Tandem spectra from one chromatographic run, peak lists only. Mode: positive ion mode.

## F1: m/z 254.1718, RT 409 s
      m/e Intensity
 107.0855         6
 111.0443         3
 123.0805         2
 133.0172         3
 135.0802         2
 167.1068         3
 177.0914         3
 191.0587         5
 195.1007         3
 213.1461       100
 214.1494        15
 223.0964         4
 254.1708         9

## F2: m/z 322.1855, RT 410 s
      m/e Intensity
 105.0183         3
 129.0184         5
 133.0496         7
 133.1013         3
 157.0497       100
 158.0531        10
 159.1171         3
 171.1169         3
 175.1119         4
 199.1111         3
 203.0910        29
 204.0947         5
 217.1228         3
 245.1165         4
 259.1321         4
 287.1308         3
 305.1374         6
 305.1741         6

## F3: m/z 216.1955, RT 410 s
      m/e Intensity
  81.0701        33
  83.0857        54
  86.0966        33
  93.0700        19
  95.0855        25
  97.0648        22
  97.1012        44
 107.0856        37
 109.1013        13
 111.0804        21
 121.1012        28
 125.0961        17
 128.1070        30
 163.1482       100
 164.1516        19
 170.1176        33
 181.1586        51
 198.1852        24

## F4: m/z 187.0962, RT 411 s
      m/e Intensity
  83.0493        27
  88.0215        12
  95.0855         8
 101.0598        92
 102.0631         6
 109.1012         4
 111.0017         5
 111.0441       100
 112.0474         8
 128.9508         4
 129.0546        63
 133.0516         4
 134.0047         5
 141.0910         6
 147.0651        14
 163.9404         7
 169.0864         4
 187.0966        62

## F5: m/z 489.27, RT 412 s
      m/e Intensity
 110.0966         2
 211.0577         3
 213.1462        16
 214.1494         2
 299.1095       100
 300.1129        17

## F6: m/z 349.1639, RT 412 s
      m/e Intensity
 107.0854        22
 119.0857        22
 145.1013        20
 157.1015        20
 171.1164        20
 183.1165        19
 187.1118        21
 215.1070        19
 225.1274        18
 243.1373        32
 257.1516        23
 285.1483        37
 303.1583        33
 315.1585        27
 331.1532        43
 331.1904        30
 333.1694        38
 349.1632       100

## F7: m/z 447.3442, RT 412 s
      m/e Intensity
  83.0493        38
  95.0494        44
  95.0854        41
 105.0699        48
 107.0855        77
 109.0649       100
 123.0803        44
 133.1013        47
 135.0807        38
 145.1011        78
 147.0803        40
 149.0959        38
 151.0756        39
 185.0962        37
 191.1067        40
 339.1590        40
 385.1609        46
 447.3423        40

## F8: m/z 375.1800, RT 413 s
      m/e Intensity
  95.0858        10
 111.0442        10
 119.0857        12
 157.1011        11
 161.0963        11
 173.0959        10
 189.0907        11
 199.1121        11
 201.0909        10
 209.1326        13
 255.1369        11
 269.1535        11
 311.1643        12
 329.1742        18
 339.1576        10
 357.1700        19
 358.1689        10
 375.1787       100

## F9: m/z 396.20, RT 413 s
      m/e Intensity
 107.0856        34
 109.0649        38
 123.0802        41
 171.1168        43
 213.1273        36
 215.1067        35
 237.1272        35
 241.1215        36
 255.1383        38
 273.1485        49
 301.1430        59
 315.1587        71
 319.1536        57
 333.1696        67
 343.1542        46
 347.1479        41
 361.1643       100
 379.1755        91

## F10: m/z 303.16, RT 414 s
      m/e Intensity
  81.0700        17
 107.0853        21
 109.0646        19
 119.0853        18
 121.1011        17
 159.0804        20
 169.1010        16
 171.1168        18
 194.9402        18
 197.1323        21
 199.1113        18
 225.1267        18
 237.1122        16
 239.1436        16
 257.1535        23
 285.1484        24
 285.1836        19
 303.1575       100

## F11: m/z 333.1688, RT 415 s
      m/e Intensity
  95.0854        12
 107.0855        13
 109.0649        13
 119.0855        12
 145.1011        12
 157.1010        18
 159.1168        14
 171.1168        12
 173.0603        12
 183.1168        12
 185.0958        14
 213.1270        15
 255.1370        20
 269.1535        24
 287.1642        23
 315.1583        31
 316.1580        14
 333.1675       100

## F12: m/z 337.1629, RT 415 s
      m/e Intensity
 105.0699        25
 119.0857        26
 157.1012        28
 159.1168        31
 187.1121        26
 217.1228        28
 231.1386        32
 245.1541        28
 257.1530        27
 259.1321        37
 273.1480        42
 275.1641        27
 303.1582        35
 315.1157        26
 319.1154        27
 319.1535        46
 321.1686        51
 337.1631       100

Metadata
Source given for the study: environmental samples
Instrument: Q Exactive
Study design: Non-targeted LC-MS/MS of solid-phase (PPL) extracted dissolved organic matter from marine water sampled in a bay. The runs are samples of different extraction volumes plus many blanks; no treatment comparison is designed.
Preparation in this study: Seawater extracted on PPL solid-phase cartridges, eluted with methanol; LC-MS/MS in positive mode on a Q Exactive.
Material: seawater dissolved organic matter
Extract: PPL solid-phase extraction
Method: positive mode
Study: Marine DOM Hawaii K-Bay Survey
Tags: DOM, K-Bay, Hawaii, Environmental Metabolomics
